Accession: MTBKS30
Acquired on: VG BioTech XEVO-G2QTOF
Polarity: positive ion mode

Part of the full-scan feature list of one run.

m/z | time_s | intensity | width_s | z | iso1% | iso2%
551.126 | 186 | 4.1e2 | 7 | - | - | -
179.039 | 186 | 2.2e2 | 9 | - | - | -
1415.348 | 186 | 1.9e2 | 8 | - | - | -
153.093 | 186 | 1.8e2 | 13 | - | - | -
728.688 | 186 | 1.6e2 | 7 | - | - | -
246.038 | 186 | 1.3e2 | 10 | - | - | -
395.058 | 188 | 4.1e2 | 8 | - | - | -
601.090 | 188 | 3.9e2 | 11 | - | - | -
747.153 | 188 | 2.3e2 | 14 | - | - | -
135.081 | 188 | 1.7e2 | 5 | - | - | -
449.043 | 190 | 2.5e2 | 8 | - | - | -
461.233 | 190 | 2.1e2 | 10 | - | - | -
691.204 | 190 | 1.6e2 | 7 | - | - | -
675.200 | 190 | 1.5e2 | 10 | - | - | -
594.255 | 191 | 2.6e2 | 10 | - | - | -
191.146 | 191 | 1.7e2 | 10 | - | - | -
343.077 | 191 | 4.3e2 | 7 | - | - | -
454.019 | 191 | 3.5e2 | 6 | - | - | -
301.069 | 191 | 2.0e2 | 3 | - | - | -
182.983 | 191 | 1.9e2 | 7 | - | - | -
705.187 | 192 | 1.4e2 | 7 | - | - | -
443.222 | 193 | 3.8e2 | 4 | - | - | -
705.162 | 193 | 3.5e2 | 3 | - | - | -
270.007 | 193 | 3.3e2 | 11 | - | - | -
382.060 | 193 | 1.5e2 | 3 | - | - | -
498.015 | 193 | 2.4e2 | 6 | - | - | -
499.131 | 193 | 1.6e2 | 7 | - | - | -
242.140 | 193 | 1.4e2 | 3 | - | - | -
726.222 | 193 | 1.4e2 | 7 | - | - | -
694.219 | 193 | 1.3e2 | 5 | - | - | -
199.099 | 193 | 1.3e2 | 3 | - | - | -
422.135 | 194 | 3.4e2 | 2 | - | - | -
495.213 | 194 | 2.5e2 | 4 | - | - | -
183.103 | 194 | 1.4e2 | 9 | - | - | -
141.959 | 194 | 4.1e2 | 13 | - | - | -
208.136 | 194 | 3.4e2 | 2 | - | - | -
229.156 | 194 | 2.8e2 | 5 | - | - | -
158.005 | 194 | 2.6e2 | 5 | - | - | -
705.176 | 194 | 2.3e2 | 6 | - | - | -
134.036 | 194 | 1.3e2 | 16 | - | - | -
393.068 | 195 | 3.6e2 | 7 | - | - | -
128.953 | 195 | 3.1e2 | 2 | - | - | -
137.096 | 195 | 2.8e2 | 4 | - | - | -
270.008 | 195 | 1.7e2 | 5 | - | - | -
487.118 | 195 | 1.6e2 | 7 | - | - | -
495.220 | 195 | 1.3e2 | 4 | - | - | -
210.150 | 196 | 4.2e2 | 5 | - | - | -
200.128 | 196 | 2.5e2 | 5 | - | - | -
421.198 | 196 | 1.7e2 | 6 | - | - | -
227.165 | 196 | 1.6e2 | 2 | - | - | -
165.091 | 196 | 1.4e2 | 12 | - | - | -
149.930 | 196 | 1.4e2 | 8 | - | - | -
155.105 | 196 | 1.8e2 | 9 | - | - | -
423.118 | 196 | 1.4e2 | 4 | - | - | -
154.991 | 198 | 3.2e2 | 9 | - | - | -
871.221 | 198 | 3.2e2 | 11 | - | - | -
202.952 | 198 | 2.1e2 | 11 | - | - | -
711.190 | 198 | 2.0e2 | 8 | - | - | -
706.174 | 198 | 1.9e2 | 10 | - | - | -
125.058 | 198 | 1.2e2 | 8 | - | - | -
531.125 | 198 | 1.2e2 | 9 | - | - | -
127.076 | 199 | 2.8e2 | 17 | - | - | -
343.087 | 199 | 2.0e2 | 5 | - | - | -
184.986 | 199 | 2.0e2 | 7 | - | - | -
199.993 | 199 | 1.6e2 | 7 | - | - | -
102.013 | 199 | 1.4e2 | 8 | - | - | -
191.067 | 199 | 1.3e2 | 3 | - | - | -
186.948 | 199 | 1.3e2 | 5 | - | - | -
130.010 | 199 | 1.2e2 | 6 | - | - | -
158.002 | 199 | 3.4e2 | 12 | - | - | -
154.988 | 199 | 1.7e2 | 6 | - | - | -
302.121 | 199 | 1.6e2 | 2 | - | - | -
171.993 | 200 | 2.9e2 | 7 | - | - | -
343.170 | 200 | 1.7e2 | 5 | - | - | -
705.162 | 200 | 3.6e2 | 11 | - | - | -
153.090 | 200 | 1.7e2 | 11 | - | - | -
131.050 | 200 | 1.6e2 | 3 | - | - | -
469.136 | 201 | 3.5e2 | 4 | - | - | -
408.638 | 201 | 3.0e2 | 3 | - | - | -
197.116 | 201 | 2.2e2 | 11 | - | - | -
746.184 | 201 | 1.9e2 | 5 | - | - | -
871.243 | 201 | 1.8e2 | 4 | - | - | -
199.987 | 201 | 1.4e2 | 12 | - | - | -
578.262 | 202 | 3.9e2 | 7 | - | - | -
710.193 | 202 | 2.8e2 | 6 | - | - | -
469.652 | 202 | 2.3e2 | 6 | - | - | -
691.177 | 202 | 2.2e2 | 4 | - | - | -
660.180 | 202 | 2.1e2 | 5 | - | - | -
308.089 | 202 | 1.5e2 | 16 | - | - | -
181.123 | 202 | 1.2e2 | 6 | - | - | -
186.956 | 202 | 3.0e2 | 31 | - | - | -
171.107 | 202 | 1.2e2 | 7 | - | - | -
156.967 | 202 | 1.2e2 | 7 | - | - | -
559.615 | 203 | 3.6e2 | 6 | - | - | -
147.065 | 203 | 2.4e2 | 5 | - | - | -
186.960 | 203 | 2.2e2 | 9 | - | - | -
543.139 | 203 | 1.9e2 | 5 | - | - | -
200.128 | 204 | 4.5e2 | 6 | - | - | -
111.043 | 204 | 3.6e2 | 6 | - | - | -
1115.179 | 204 | 3.2e2 | 5 | - | - | -
175.063 | 204 | 3.2e2 | 7 | - | - | -
307.091 | 204 | 3.1e2 | 7 | - | - | -
374.076 | 204 | 3.1e2 | 5 | - | - | -
151.111 | 204 | 2.3e2 | 5 | - | - | -
182.050 | 204 | 1.6e2 | 5 | - | - | -
518.141 | 204 | 1.4e2 | 6 | - | - | -
516.122 | 204 | 1.3e2 | 6 | - | - | -
534.189 | 204 | 1.3e2 | 9 | - | - | -
764.123 | 204 | 1.2e2 | 7 | - | - | -
270.011 | 206 | 1.7e2 | 8 | - | - | -
601.096 | 206 | 1.6e2 | 9 | - | - | -
516.112 | 206 | 1.4e2 | 11 | - | - | -
705.151 | 207 | 2.1e2 | 11 | - | - | -
534.199 | 207 | 1.5e2 | 14 | - | - | -
342.143 | 207 | 1.5e2 | 8 | - | - | -
113.059 | 208 | 3.8e2 | 4 | - | - | -
135.113 | 208 | 3.1e2 | 6 | - | - | -
137.096 | 208 | 2.5e2 | 6 | - | - | -
119.086 | 208 | 2.5e2 | 10 | - | - | -
179.145 | 209 | 4.2e2 | 5 | - | - | -
95.085 | 209 | 4.0e2 | 4 | - | - | -
145.048 | 209 | 2.4e2 | 6 | - | - | -
531.118 | 209 | 1.8e2 | 8 | - | - | -
169.982 | 209 | 1.5e2 | 8 | - | - | -
107.086 | 209 | 1.3e2 | 9 | - | - | -
145.101 | 209 | 1.3e2 | 9 | - | - | -
421.147 | 210 | 3.9e2 | 6 | - | - | -
710.207 | 210 | 3.1e2 | 6 | - | - | -
400.226 | 210 | 2.8e2 | 8 | - | - | -
535.150 | 210 | 2.0e2 | 11 | - | - | -
133.100 | 210 | 1.6e2 | 7 | - | - | -
171.990 | 210 | 1.6e2 | 8 | - | - | -
112.018 | 210 | 1.4e2 | 17 | - | - | -
141.956 | 211 | 1.9e2 | 10 | - | - | -
227.129 | 212 | 1.4e2 | 13 | - | - | -
709.186 | 214 | 3.9e2 | 6 | - | - | -
645.152 | 214 | 2.5e2 | 6 | - | - | -
216.124 | 214 | 2.2e2 | 5 | - | - | -
202.086 | 214 | 1.7e2 | 4 | - | - | -
183.101 | 214 | 1.4e2 | 7 | - | - | -
153.130 | 214 | 1.4e2 | 9 | - | - | -
223.129 | 214 | 1.3e2 | 10 | - | - | -
179.107 | 214 | 1.2e2 | 6 | - | - | -
293.095 | 215 | 2.0e2 | 5 | - | - | -
169.085 | 215 | 1.6e2 | 6 | - | - | -
193.157 | 215 | 1.3e2 | 3 | - | - | -
293.102 | 215 | 2.4e2 | 6 | - | - | -
433.101 | 215 | 1.8e2 | 6 | - | - | -
295.107 | 215 | 1.5e2 | 4 | - | - | -
273.068 | 215 | 1.5e2 | 4 | - | - | -
871.241 | 216 | 1.9e2 | 3 | - | - | -
207.103 | 216 | 1.6e2 | 8 | - | - | -
128.951 | 216 | 4.1e2 | 6 | - | - | -
183.138 | 216 | 1.8e2 | 4 | - | - | -
205.121 | 216 | 1.6e2 | 10 | - | - | -
803.206 | 216 | 2.8e2 | 4 | 1 | 79 | -
137.060 | 216 | 1.6e2 | 6 | - | - | -
515.110 | 216 | 1.4e2 | 7 | - | - | -
169.977 | 217 | 3.8e2 | 9 | - | - | -
401.159 | 217 | 3.5e2 | 3 | - | - | -
199.985 | 217 | 2.1e2 | 4 | - | - | -
368.174 | 217 | 1.7e2 | 4 | - | - | -
199.135 | 217 | 1.6e2 | 2 | - | - | -
125.097 | 217 | 1.4e2 | 3 | - | - | -
169.088 | 217 | 1.2e2 | 4 | - | - | -
111.020 | 217 | 4.2e2 | 8 | - | - | -
611.173 | 217 | 3.1e2 | 2 | - | - | -
141.959 | 217 | 2.9e2 | 2 | - | - | -
648.218 | 217 | 2.8e2 | 5 | - | - | -
147.932 | 217 | 2.0e2 | 10 | - | - | -
708.188 | 217 | 1.3e2 | 2 | - | - | -
311.130 | 217 | 1.2e2 | 2 | - | - | -
191.146 | 217 | 2.4e2 | 3 | - | - | -
709.213 | 217 | 2.3e2 | 2 | - | - | -
476.303 | 217 | 2.3e2 | 2 | - | - | -
449.097 | 217 | 1.9e2 | 2 | - | - | -
205.087 | 217 | 1.5e2 | 3 | - | - | -
606.259 | 217 | 1.4e2 | 7 | - | - | -
515.121 | 218 | 3.3e2 | 2 | - | - | -
89.506 | 218 | 2.2e2 | 4 | - | - | -
606.285 | 218 | 1.9e2 | 5 | - | - | -
265.108 | 218 | 1.8e2 | 4 | - | - | -
165.090 | 218 | 1.4e2 | 6 | - | - | -
186.959 | 218 | 2.7e2 | 4 | - | - | -
409.118 | 218 | 2.4e2 | 3 | - | - | -
133.103 | 218 | 1.3e2 | 9 | - | - | -
325.145 | 218 | 1.3e2 | 4 | - | - | -
666.234 | 219 | 2.8e2 | 4 | - | - | -
113.963 | 219 | 2.4e2 | 28 | - | - | -
167.105 | 219 | 1.8e2 | 8 | - | - | -
127.075 | 219 | 1.7e2 | 2 | - | - | -
133.098 | 219 | 1.5e2 | 2 | - | - | -
393.058 | 219 | 1.3e2 | 5 | - | - | -
169.981 | 219 | 3.1e2 | 4 | - | - | -
171.993 | 219 | 2.6e2 | 7 | - | - | -
353.082 | 219 | 2.0e2 | 5 | - | - | -
224.164 | 220 | 3.9e2 | 3 | - | - | -
182.990 | 220 | 2.0e2 | 5 | - | - | -
624.288 | 220 | 1.8e2 | 2 | - | - | -
164.045 | 220 | 1.7e2 | 4 | - | - | -
